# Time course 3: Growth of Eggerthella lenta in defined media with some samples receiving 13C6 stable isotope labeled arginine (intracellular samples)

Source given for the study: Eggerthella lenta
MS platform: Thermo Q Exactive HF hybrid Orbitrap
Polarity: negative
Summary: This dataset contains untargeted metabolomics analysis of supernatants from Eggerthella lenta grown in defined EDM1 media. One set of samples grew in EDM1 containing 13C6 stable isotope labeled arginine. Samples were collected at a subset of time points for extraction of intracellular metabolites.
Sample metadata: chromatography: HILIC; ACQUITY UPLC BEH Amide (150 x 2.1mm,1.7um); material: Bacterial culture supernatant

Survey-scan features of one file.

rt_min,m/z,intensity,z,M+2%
8.55,114.9341,8.0e4,-,-
8.55,91.0191,4.8e4,-,-
8.55,367.9068,2.5e4,-,-
8.55,170.8710,2.0e4,-,-
8.55,118.9327,1.7e4,-,-
8.55,117.0212,1.4e4,-,-
8.55,161.8846,1.3e4,-,-
8.55,116.0373,1.1e4,-,-
8.55,192.8905,9.2e3,-,-
8.55,159.0664,8.2e3,-,-
8.56,115.9432,4.6e4,-,-
8.56,231.9946,1.6e4,-,-
8.56,116.0581,1.4e4,-,-
8.56,163.9289,1.4e4,-,-
8.56,385.8737,1.3e4,-,-
8.56,351.8680,1.0e4,-,-
8.56,242.8732,1.0e4,-,-
8.56,384.8973,8.2e3,-,-
8.56,182.9194,7.9e3,-,-
8.57,100.9518,2.1e4,-,-
8.57,174.8872,1.8e4,-,-
8.57,212.1301,1.5e4,-,-
8.57,211.8856,1.1e4,-,-
8.57,200.8512,9.6e3,-,-
8.57,166.8946,9.1e3,-,-
8.57,236.8706,7.8e3,-,-
8.57,207.8370,7.6e3,-,-
8.57,147.9395,7.5e3,-,-
8.59,229.9373,8.0e4,-,-
8.59,215.8768,7.8e4,-,-
8.59,299.9193,7.6e4,-,-
8.59,169.8340,3.7e4,-,-
8.59,119.9076,3.7e4,-,-
8.59,167.8368,3.7e4,-,-
8.59,199.8511,3.7e4,-,-
8.59,265.8511,3.7e4,-,-
8.59,153.8686,3.5e4,-,-
8.59,188.9417,3.5e4,-,-
8.59,317.8304,3.3e4,-,-
8.59,259.8163,3.0e4,-,-
8.59,325.8624,2.9e4,-,-
8.59,160.8421,2.9e4,-,-
8.59,219.8455,2.7e4,-,-
8.59,146.9999,2.4e4,-,-
8.59,100.9532,2.4e4,-,-
8.59,186.9340,2.3e4,-,-
8.59,178.9033,2.3e4,-,-
8.59,144.9552,2.1e4,-,-
8.59,196.8773,1.5e4,-,-
8.59,368.8582,1.4e4,-,-
8.59,216.8763,1.3e4,-,-
8.59,489.9255,1.3e4,-,-
8.59,182.8714,1.2e4,-,-
8.59,92.0255,1.1e4,-,-
8.59,137.8982,1.1e4,-,-
8.59,221.9030,1.1e4,-,-
8.59,164.8362,1.0e4,-,-
8.59,173.9681,9.8e3,-,-
8.59,150.0018,9.8e3,-,-
8.59,277.8769,9.6e3,-,-
8.59,186.8883,9.4e3,-,-
8.59,261.8924,9.0e3,-,-
8.59,319.8274,8.9e3,-,-
8.59,173.0820,8.1e3,-,-
8.59,175.9088,7.8e3,-,-
8.59,200.0930,7.6e3,-,-
8.59,124.0403,7.5e3,-,-
8.59,112.0517,7.2e3,-,-
8.60,255.8224,6.0e4,-,-
8.60,257.8194,6.0e4,-,-
8.60,248.9220,5.6e4,-,-
8.60,273.8913,5.6e4,-,-
8.60,233.9303,5.6e4,-,-
8.60,214.8800,5.6e4,-,-
8.60,170.8333,4.9e4,-,-
8.60,315.8336,4.7e4,-,-
8.60,187.8611,4.6e4,-,-
8.60,224.9086,3.2e4,-,-
8.60,341.9996,2.7e4,-,-
8.60,267.8482,2.5e4,-,-
8.60,411.9828,2.4e4,-,-
8.60,155.8657,2.4e4,-,-
8.60,162.8391,2.3e4,-,-
8.60,171.8315,2.0e4,-,-
8.60,221.8426,1.9e4,-,-
8.60,196.8534,1.8e4,-,-
8.60,143.9157,1.7e4,-,-
8.60,135.9024,1.1e4,-,-
8.60,479.9703,9.9e3,-,-
8.60,275.8878,9.9e3,-,-
8.60,158.9390,9.4e3,-,-
8.60,142.9442,9.2e3,-,-
8.60,92.9200,9.0e3,-,-
8.60,443.9207,8.1e3,-,-
8.60,214.0812,7.9e3,-,-
8.61,104.0354,6.1e4,-,-
8.61,168.8363,3.3e4,-,-
8.61,172.0229,2.5e4,-,-
8.61,390.8709,2.1e4,-,-
8.61,212.0207,1.4e4,-,-
